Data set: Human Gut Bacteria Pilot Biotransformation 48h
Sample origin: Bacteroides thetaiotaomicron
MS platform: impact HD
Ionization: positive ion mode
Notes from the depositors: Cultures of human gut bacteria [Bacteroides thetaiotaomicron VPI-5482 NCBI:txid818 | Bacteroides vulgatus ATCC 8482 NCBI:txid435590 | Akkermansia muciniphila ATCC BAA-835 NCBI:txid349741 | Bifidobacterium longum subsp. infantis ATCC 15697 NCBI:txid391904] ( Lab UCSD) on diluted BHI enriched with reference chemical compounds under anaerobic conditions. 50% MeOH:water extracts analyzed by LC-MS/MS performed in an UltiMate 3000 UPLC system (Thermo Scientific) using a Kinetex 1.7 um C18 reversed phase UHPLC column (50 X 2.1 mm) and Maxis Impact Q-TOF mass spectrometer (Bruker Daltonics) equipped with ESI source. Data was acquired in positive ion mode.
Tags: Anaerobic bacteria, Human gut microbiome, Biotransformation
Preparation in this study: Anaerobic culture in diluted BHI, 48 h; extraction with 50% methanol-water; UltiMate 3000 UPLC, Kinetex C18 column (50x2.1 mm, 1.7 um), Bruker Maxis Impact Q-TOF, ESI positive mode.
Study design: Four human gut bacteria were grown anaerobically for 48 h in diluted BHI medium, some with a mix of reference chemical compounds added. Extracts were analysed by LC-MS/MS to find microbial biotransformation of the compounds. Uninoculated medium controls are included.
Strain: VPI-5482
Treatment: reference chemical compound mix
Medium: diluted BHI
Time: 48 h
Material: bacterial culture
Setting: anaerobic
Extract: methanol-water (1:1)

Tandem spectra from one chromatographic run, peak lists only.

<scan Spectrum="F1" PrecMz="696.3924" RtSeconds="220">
<moz>70.066 148.064 200.140 227.104 228.136 229.155 244.129 245.114 246.117 342.181 360.188 409.249 455.271 456.272 472.290 583.326 584.332 638.344</moz>
<i>138 94 391 102 91 203 116 999 137 195 84 80 206 84 106 382 85 167</i>
</scan>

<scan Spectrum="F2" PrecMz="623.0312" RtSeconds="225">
<moz>211.144 273.134 289.944 301.133 329.958 331.954 351.961 393.971 413.978 415.973 455.988 457.984 475.994 477.989 540.006 541.008 558.016 623.032</moz>
<i>51 94 53 61 46 85 66 168 95 149 160 59 204 351 903 94 296 999</i>
</scan>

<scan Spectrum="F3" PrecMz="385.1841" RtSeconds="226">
<moz>84.082 105.070 110.070 129.100 155.097 156.076 171.077 181.081 215.140 231.124 235.131 241.063 266.129 267.115 285.131 286.135 287.126 385.184</moz>
<i>20 16 13 20 13 13 12 13 12 18 16 20 24 12 343 52 15 999</i>
</scan>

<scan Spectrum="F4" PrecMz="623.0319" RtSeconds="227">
<moz>183.150 211.144 229.155 273.135 301.131 326.210 331.956 393.971 398.183 413.978 415.972 455.988 475.994 477.989 540.006 541.009 558.016 623.032</moz>
<i>248 178 72 540 302 87 68 133 71 136 120 151 179 327 771 108 305 999</i>
</scan>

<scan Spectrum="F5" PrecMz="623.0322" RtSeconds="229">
<moz>183.149 229.154 273.135 301.130 331.954 351.961 353.957 393.970 413.977 415.973 455.988 457.986 475.996 477.990 540.007 541.008 558.017 623.031</moz>
<i>60 49 123 59 69 68 61 169 127 137 159 57 219 427 815 91 318 999</i>
</scan>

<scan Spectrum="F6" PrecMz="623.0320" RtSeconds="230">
<moz>289.943 331.954 351.960 353.956 373.967 393.971 413.977 415.973 455.987 457.985 475.995 477.990 540.006 541.011 558.018 623.032</moz>
<i>67 71 72 44 39 189 119 97 141 48 193 327 923 91 295 999</i>
</scan>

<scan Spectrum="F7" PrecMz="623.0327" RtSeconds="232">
<moz>273.137 289.944 291.938 331.954 351.960 353.957 393.970 413.979 415.973 455.990 457.984 475.993 477.989 540.007 541.007 558.016 623.033</moz>
<i>56 44 42 111 77 54 156 96 134 157 49 156 340 929 88 318 999</i>
</scan>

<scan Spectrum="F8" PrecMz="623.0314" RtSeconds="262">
<moz>289.944 331.954 351.957 353.955 393.970 413.977 415.972 455.987 457.984 475.993 477.990 540.006 541.008 558.015 623.032</moz>
<i>59 88 52 41 147 84 114 153 53 217 354 817 93 273 999</i>
</scan>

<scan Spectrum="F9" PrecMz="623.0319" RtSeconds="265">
<moz>289.944 331.952 351.961 353.960 393.970 398.243 413.975 415.972 455.986 475.993 477.989 540.007 541.010 558.015 623.031</moz>
<i>43 72 78 41 172 49 106 113 147 207 385 870 56 317 999</i>
</scan>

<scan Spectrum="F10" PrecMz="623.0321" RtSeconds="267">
<moz>287.948 331.956 351.961 393.973 413.979 415.973 455.988 457.984 475.994 477.990 540.007 541.010 558.017 623.032</moz>
<i>45 77 57 187 117 113 136 41 198 374 909 106 353 999</i>
</scan>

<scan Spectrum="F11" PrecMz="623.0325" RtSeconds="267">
<moz>269.938 289.945 291.938 331.953 351.960 353.955 393.971 395.966 413.979 415.972 455.986 457.983 475.995 477.990 540.006 541.010 558.016 623.032</moz>
<i>38 48 38 112 75 51 185 42 132 135 208 49 197 359 938 103 321 999</i>
</scan>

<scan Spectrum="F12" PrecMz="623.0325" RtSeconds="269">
<moz>289.945 291.939 331.953 351.961 393.972 413.978 415.972 455.985 457.983 475.994 477.989 478.990 540.006 541.008 558.017 623.032</moz>
<i>65 44 124 97 175 109 138 172 56 223 388 41 914 80 364 999</i>
</scan>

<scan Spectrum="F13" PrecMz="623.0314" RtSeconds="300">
<moz>289.944 331.954 351.960 353.956 393.971 413.978 415.973 455.987 457.985 475.993 477.989 540.006 541.009 558.017 623.032</moz>
<i>58 84 72 42 163 115 118 179 64 207 331 853 87 298 999</i>
</scan>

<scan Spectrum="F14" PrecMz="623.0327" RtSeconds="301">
<moz>287.948 289.944 291.940 331.954 351.961 353.955 393.971 395.968 413.976 415.973 455.988 457.984 475.995 477.990 540.006 541.008 558.017 623.032</moz>
<i>40 62 46 139 86 49 185 51 147 121 183 67 207 395 999 111 345 978</i>
</scan>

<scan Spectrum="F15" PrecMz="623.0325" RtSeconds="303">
<moz>269.940 289.943 291.939 331.953 351.960 353.957 393.972 413.978 415.973 455.987 457.986 475.993 477.988 478.990 540.006 541.010 558.016 623.032</moz>
<i>40 52 39 85 98 55 200 119 134 166 56 182 368 39 931 95 305 999</i>
</scan>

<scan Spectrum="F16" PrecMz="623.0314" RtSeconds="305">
<moz>289.941 329.956 331.953 351.962 353.958 393.970 413.978 415.972 455.988 457.983 475.994 477.989 540.006 541.010 558.016 559.020 623.033</moz>
<i>74 47 109 79 43 192 147 158 182 83 232 375 999 117 372 44 902</i>
</scan>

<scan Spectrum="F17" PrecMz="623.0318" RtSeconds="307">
<moz>289.942 331.955 351.961 353.958 373.965 393.970 395.966 413.976 415.973 455.988 457.985 475.993 477.991 540.005 541.008 558.017 623.033</moz>
<i>51 97 54 47 41 210 45 134 115 158 55 208 407 971 100 386 999</i>
</scan>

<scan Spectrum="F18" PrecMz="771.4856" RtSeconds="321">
<moz>107.969 176.064 247.209 277.921 683.420 771.487</moz>
<i>43 39 32 60 32 999</i>
</scan>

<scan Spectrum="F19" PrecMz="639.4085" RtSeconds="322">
<moz>107.967 277.924 639.409</moz>
<i>16 26 999</i>
</scan>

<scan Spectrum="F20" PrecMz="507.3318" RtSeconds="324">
<moz>107.966 127.038 133.105 507.332</moz>
<i>100 52 45 999</i>
</scan>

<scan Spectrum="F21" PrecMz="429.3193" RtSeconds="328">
<moz>71.086 107.967 176.068 261.132 309.275 324.327 325.332 326.329 429.320</moz>
<i>7 9 6 8 12 160 34 6 999</i>
</scan>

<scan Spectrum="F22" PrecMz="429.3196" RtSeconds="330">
<moz>176.065 261.132 324.324 325.330 429.319</moz>
<i>35 31 216 63 999</i>
</scan>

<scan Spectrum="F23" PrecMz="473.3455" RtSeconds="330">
<moz>251.050 307.108 308.112 363.171 364.178 419.231 473.347</moz>
<i>153 365 73 122 107 46 999</i>
</scan>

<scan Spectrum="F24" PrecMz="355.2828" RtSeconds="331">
<moz>81.070 123.953 162.107 179.055 180.054 195.083 343.173 344.176 353.160 355.281</moz>
<i>51 40 41 50 46 73 359 43 222 999</i>
</scan>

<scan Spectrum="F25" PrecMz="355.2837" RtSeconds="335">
<moz>107.966 195.082 266.970 340.362 353.158 355.283</moz>
<i>52 94 76 54 329 999</i>
</scan>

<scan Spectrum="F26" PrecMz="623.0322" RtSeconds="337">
<moz>289.943 331.956 351.961 353.955 393.970 413.980 415.974 455.988 475.994 477.989 540.006 541.011 558.017 619.440 620.442 623.032</moz>
<i>61 105 74 52 162 121 139 184 220 356 912 85 343 76 88 999</i>
</scan>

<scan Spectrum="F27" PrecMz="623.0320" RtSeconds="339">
<moz>289.944 331.956 351.962 353.957 393.970 413.980 415.974 455.988 457.985 475.994 477.989 540.006 541.009 558.017 619.439 620.443 621.446 623.031</moz>
<i>48 83 75 48 204 128 132 187 47 198 348 924 83 336 237 351 90 999</i>
</scan>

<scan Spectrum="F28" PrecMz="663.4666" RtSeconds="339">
<moz>107.969 133.085 176.066 195.008 519.267 520.264 663.467</moz>
<i>7 10 7 8 22 9 999</i>
</scan>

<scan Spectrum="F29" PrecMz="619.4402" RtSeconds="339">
<moz>269.936 287.949 289.944 331.951 351.961 353.955 373.963 393.971 413.977 415.971 455.985 457.988 475.995 477.989 540.006 541.011 558.019 619.440</moz>
<i>21 23 28 31 44 23 23 110 67 57 85 32 119 200 594 43 231 999</i>
</scan>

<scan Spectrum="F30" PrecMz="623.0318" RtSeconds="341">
<moz>289.946 331.955 351.962 393.971 413.978 415.973 455.989 457.986 475.996 477.991 540.006 541.007 558.016 619.440 620.443 621.448 623.032</moz>
<i>53 84 66 153 118 94 135 51 192 346 907 86 302 193 299 57 999</i>
</scan>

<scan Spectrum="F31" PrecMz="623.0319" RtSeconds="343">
<moz>331.954 351.959 393.970 395.967 413.978 415.973 455.988 457.984 475.994 477.990 478.994 540.006 541.009 558.018 559.021 620.444 623.032</moz>
<i>87 76 192 50 126 134 138 57 158 372 52 927 93 340 47 75 999</i>
</scan>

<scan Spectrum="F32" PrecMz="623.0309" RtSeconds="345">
<moz>289.941 331.956 351.960 393.971 413.977 415.972 455.988 457.982 475.995 477.989 478.990 540.006 541.010 558.018 620.440 623.032</moz>
<i>54 71 69 151 94 127 157 39 154 308 39 833 92 274 43 999</i>
</scan>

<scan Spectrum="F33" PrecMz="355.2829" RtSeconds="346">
<moz>117.074 353.154 355.282</moz>
<i>44 138 999</i>
</scan>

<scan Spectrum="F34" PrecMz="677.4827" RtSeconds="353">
<moz>107.966 192.944 277.923 675.451 677.482</moz>
<i>40 15 15 16 999</i>
</scan>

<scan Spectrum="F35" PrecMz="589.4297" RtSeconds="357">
<moz>107.968 192.945 304.262 305.266 335.884 587.551 589.430</moz>
<i>107 28 76 78 28 49 999</i>
</scan>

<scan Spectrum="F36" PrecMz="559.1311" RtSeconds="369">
<moz>107.967 223.068 225.064 287.012 299.064 355.066 356.073 357.066 519.272 557.384 559.132</moz>
<i>47 39 32 40 39 34 61 49 51 32 999</i>
</scan>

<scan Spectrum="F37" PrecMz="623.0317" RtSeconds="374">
<moz>289.942 290.928 331.954 333.950 351.959 353.956 393.969 395.969 413.977 415.971 455.988 457.984 475.994 477.990 540.006 541.010 558.018 623.032</moz>
<i>64 40 92 42 78 45 173 46 116 150 164 59 187 379 891 103 380 999</i>
</scan>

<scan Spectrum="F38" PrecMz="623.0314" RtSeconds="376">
<moz>125.992 289.947 331.954 333.949 351.957 353.955 393.972 413.975 415.972 455.988 457.983 475.993 477.989 478.983 540.006 541.012 558.017 623.032</moz>
<i>66 48 99 56 62 46 229 126 131 186 67 216 464 51 958 92 378 999</i>
</scan>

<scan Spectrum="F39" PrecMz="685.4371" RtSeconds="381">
<moz>176.066 192.946 225.891 519.261 520.263 622.036 623.021 683.430 685.432</moz>
<i>73 45 51 87 48 165 54 64 999</i>
</scan>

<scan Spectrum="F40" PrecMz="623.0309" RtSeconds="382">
<moz>269.936 329.960 331.954 351.962 393.972 395.964 413.975 415.971 455.988 457.980 475.992 477.990 478.990 540.006 541.010 558.018 559.016 623.032</moz>
<i>41 50 107 72 196 41 133 128 175 45 202 351 42 918 133 320 47 999</i>
</scan>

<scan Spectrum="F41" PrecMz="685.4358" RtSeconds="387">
<moz>176.067 184.889 244.852 519.258 622.032 685.437</moz>
<i>78 92 42 42 48 999</i>
</scan>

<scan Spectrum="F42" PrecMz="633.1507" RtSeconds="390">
<moz>107.965 223.062 225.061 282.050 285.009 299.064 301.056 302.064 355.070 356.069 357.070 358.074 359.022 360.025 361.030 373.099 519.261 633.151</moz>
<i>49 87 38 34 37 66 49 32 100 49 121 61 32 37 40 51 33 999</i>
</scan>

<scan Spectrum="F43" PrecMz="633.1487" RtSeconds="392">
<moz>184.892 223.066 224.064 225.054 227.055 281.045 285.010 287.006 299.063 300.067 301.057 355.067 356.074 357.069 358.069 360.031 361.026 633.151</moz>
<i>21 62 38 48 22 20 43 62 73 35 59 26 55 104 21 24 39 999</i>
</scan>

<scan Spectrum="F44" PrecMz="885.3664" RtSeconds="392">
<moz>91.057 119.085 120.089 377.059 455.100 495.135 571.162 649.211 689.243 690.250 691.252 767.292 768.296 769.292 807.325 808.323 809.326 885.368</moz>
<i>103 784 69 72 101 61 106 212 287 127 56 728 234 59 458 259 156 999</i>
</scan>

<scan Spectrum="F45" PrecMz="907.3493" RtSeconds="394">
<moz>247.165 515.202 768.290 886.372 887.381 907.350</moz>
<i>8 10 9 10 7 999</i>
</scan>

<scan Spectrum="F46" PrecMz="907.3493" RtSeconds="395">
<moz>247.167 515.192 886.363 887.374 907.350</moz>
<i>9 8 7 6 999</i>
</scan>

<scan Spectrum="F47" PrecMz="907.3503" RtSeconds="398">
<moz>124.089 247.170 413.270 887.387 907.350</moz>
<i>51 25 24 22 999</i>
</scan>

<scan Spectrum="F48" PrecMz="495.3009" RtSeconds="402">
<moz>107.969 109.102 184.891 363.174 364.189 413.268 414.268 441.219 495.301</moz>
<i>18 14 20 13 12 21 12 28 999</i>
</scan>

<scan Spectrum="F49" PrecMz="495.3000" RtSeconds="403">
<moz>107.967 184.889 197.077 199.045 419.231 441.216 495.301</moz>
<i>21 36 18 17 17 47 999</i>
</scan>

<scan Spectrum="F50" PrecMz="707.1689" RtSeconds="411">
<moz>176.064 184.890 223.064 224.067 225.056 285.013 286.011 300.061 301.061 355.071 356.070 357.070 358.067 359.023 361.032 373.110 607.391 707.169</moz>
<i>42 36 85 58 32 61 63 45 92 71 111 96 32 40 59 51 34 999</i>
</scan>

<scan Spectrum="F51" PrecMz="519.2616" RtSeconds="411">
<moz>123.082 184.890 209.076 517.362 519.261</moz>
<i>29 49 27 56 999</i>
</scan>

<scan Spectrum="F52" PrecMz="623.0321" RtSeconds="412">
<moz>289.942 331.954 351.959 353.957 373.963 393.972 413.976 415.973 455.988 457.983 475.996 477.990 540.006 541.009 558.018 623.032</moz>
<i>42 101 63 52 51 181 118 171 166 67 223 303 999 66 355 998</i>
</scan>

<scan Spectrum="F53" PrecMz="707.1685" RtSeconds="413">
<moz>167.053 184.887 196.992 224.064 225.040 226.047 284.822 299.067 316.305 356.076 357.066 358.073 361.027 608.387 707.167</moz>
<i>66 100 86 72 50 100 78 48 49 89 122 76 72 59 999</i>
</scan>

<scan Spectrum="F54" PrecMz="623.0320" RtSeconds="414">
<moz>287.946 289.942 311.945 331.954 351.959 353.954 393.971 413.978 415.973 455.987 475.992 477.988 540.006 541.007 558.016 623.031</moz>
<i>46 92 42 110 73 55 224 104 183 124 233 390 999 90 237 966</i>
</scan>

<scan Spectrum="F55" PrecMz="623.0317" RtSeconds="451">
<moz>107.967 311.944 329.959 331.952 351.958 353.961 393.971 411.984 413.980 415.976 455.986 475.992 477.990 540.006 541.010 558.017 621.426 623.033</moz>
<i>61 50 36 74 64 40 119 37 78 72 128 141 312 847 53 268 58 999</i>
</scan>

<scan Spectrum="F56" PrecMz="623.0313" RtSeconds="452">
<moz>107.967 125.994 176.067 331.956 333.951 393.968 413.978 415.973 455.986 475.997 477.994 540.005 541.008 542.010 558.017 559.029 621.413 623.031</moz>
<i>60 53 47 76 53 161 133 101 126 104 238 999 94 49 248 60 56 958</i>
</scan>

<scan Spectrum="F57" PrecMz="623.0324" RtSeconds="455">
<moz>107.966 176.066 331.954 353.959 393.973 413.986 415.971 455.989 457.983 475.990 477.991 478.991 540.005 541.007 558.016 559.011 621.406 623.035</moz>
<i>74 58 61 74 185 78 64 142 79 155 322 50 999 81 245 57 59 923</i>
</scan>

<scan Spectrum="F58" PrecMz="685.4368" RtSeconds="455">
<moz>685.436</moz>
<i>999</i>
</scan>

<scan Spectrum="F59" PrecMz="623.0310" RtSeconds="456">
<moz>107.968 197.081 291.942 295.148 331.952 351.961 393.970 413.987 415.976 455.988 475.994 477.989 540.004 541.008 558.016 559.020 621.406 623.033</moz>
<i>122 66 77 57 72 63 127 67 124 98 195 383 968 81 266 56 87 999</i>
</scan>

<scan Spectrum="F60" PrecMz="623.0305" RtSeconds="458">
<moz>125.990 196.992 251.091 352.942 354.950 393.969 413.976 415.975 455.992 475.989 477.988 478.986 540.007 541.008 558.014 620.450 621.421 623.031</moz>
<i>77 74 68 67 79 115 69 185 144 237 462 76 977 117 261 75 86 999</i>
</scan>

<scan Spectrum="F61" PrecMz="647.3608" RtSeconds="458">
<moz>107.968 123.042 176.062 184.890 196.101 196.990 239.093 269.865 281.968 337.101 387.179 481.310 560.523 647.366</moz>
<i>71 47 47 108 33 52 52 49 32 47 32 32 40 999</i>
</scan>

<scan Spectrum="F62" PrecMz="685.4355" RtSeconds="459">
<moz>647.366 648.364 685.435</moz>
<i>14 5 999</i>
</scan>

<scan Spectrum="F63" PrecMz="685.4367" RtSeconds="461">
<moz>647.366 685.436</moz>
<i>22 999</i>
</scan>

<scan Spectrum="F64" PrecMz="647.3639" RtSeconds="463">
<moz>104.995 107.967 176.067 184.889 187.035 196.995 209.075 239.094 309.169 337.108 559.521 587.554 589.551 608.421 609.423 645.491 645.563 647.365</moz>
<i>31 44 17 57 16 35 16 24 17 26 20 22 16 117 29 32 19 999</i>
</scan>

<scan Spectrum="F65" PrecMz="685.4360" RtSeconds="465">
<moz>107.967 647.360 685.436</moz>
<i>5 10 999</i>
</scan>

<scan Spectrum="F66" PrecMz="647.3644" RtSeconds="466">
<moz>107.968 132.986 184.887 209.086 223.098 271.111 559.545 587.538 608.417 609.434 645.439 647.366</moz>
<i>48 48 42 57 39 40 49 54 227 85 46 999</i>
</scan>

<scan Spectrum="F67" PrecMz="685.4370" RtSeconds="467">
<moz>647.367 685.436</moz>
<i>8 999</i>
</scan>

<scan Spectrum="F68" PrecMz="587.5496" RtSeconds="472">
<moz>107.967 123.041 137.058 147.004 162.053 176.065 184.893 189.048 196.993 197.078 318.914 355.922 475.318 565.924 566.913 579.932 585.446 587.550</moz>
<i>31 59 27 26 29 26 30 24 42 21 27 26 26 43 20 60 60 999</i>
</scan>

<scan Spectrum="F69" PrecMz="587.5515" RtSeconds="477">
<moz>104.993 107.967 123.041 176.070 181.082 184.890 211.092 253.101 286.891 337.096 362.938 561.908 565.913 579.923 585.447 587.550</moz>
<i>25 47 43 78 38 42 40 30 26 26 28 34 52 53 187 999</i>
</scan>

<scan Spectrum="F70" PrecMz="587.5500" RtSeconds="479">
<moz>107.965 176.066 179.069 209.076 211.094 237.109 269.872 323.159 331.914 417.209 579.933 585.320 585.449 587.551</moz>
<i>31 108 34 29 38 31 33 47 31 28 37 49 102 999</i>
</scan>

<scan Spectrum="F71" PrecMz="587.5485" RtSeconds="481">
<moz>104.992 107.967 123.040 147.005 179.071 180.218 245.040 295.154 355.934 356.928 519.264 547.900 565.905 579.917 584.483 585.452 585.529 587.550</moz>
<i>43 38 32 29 35 29 33 36 42 39 49 37 60 42 34 75 36 999</i>
</scan>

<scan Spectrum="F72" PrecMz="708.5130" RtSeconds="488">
<moz>107.968 333.212 389.311 439.203 495.267 496.270 551.329 552.329 553.333 607.329 607.391 608.394 609.404 663.451 664.465 665.458 705.438 705.512</moz>
<i>83 86 64 118 626 155 999 330 91 75 774 561 143 689 422 90 78 61</i>
</scan>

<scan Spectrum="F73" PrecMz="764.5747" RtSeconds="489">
<moz>101.072 102.128 103.131 104.993 107.967 123.043 607.394 664.461 685.437 686.439 687.443 761.436</moz>
<i>54 540 26 21 36 43 37 24 999 374 61 48</i>
</scan>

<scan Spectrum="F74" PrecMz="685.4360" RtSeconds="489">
<moz>685.436</moz>
<i>999</i>
</scan>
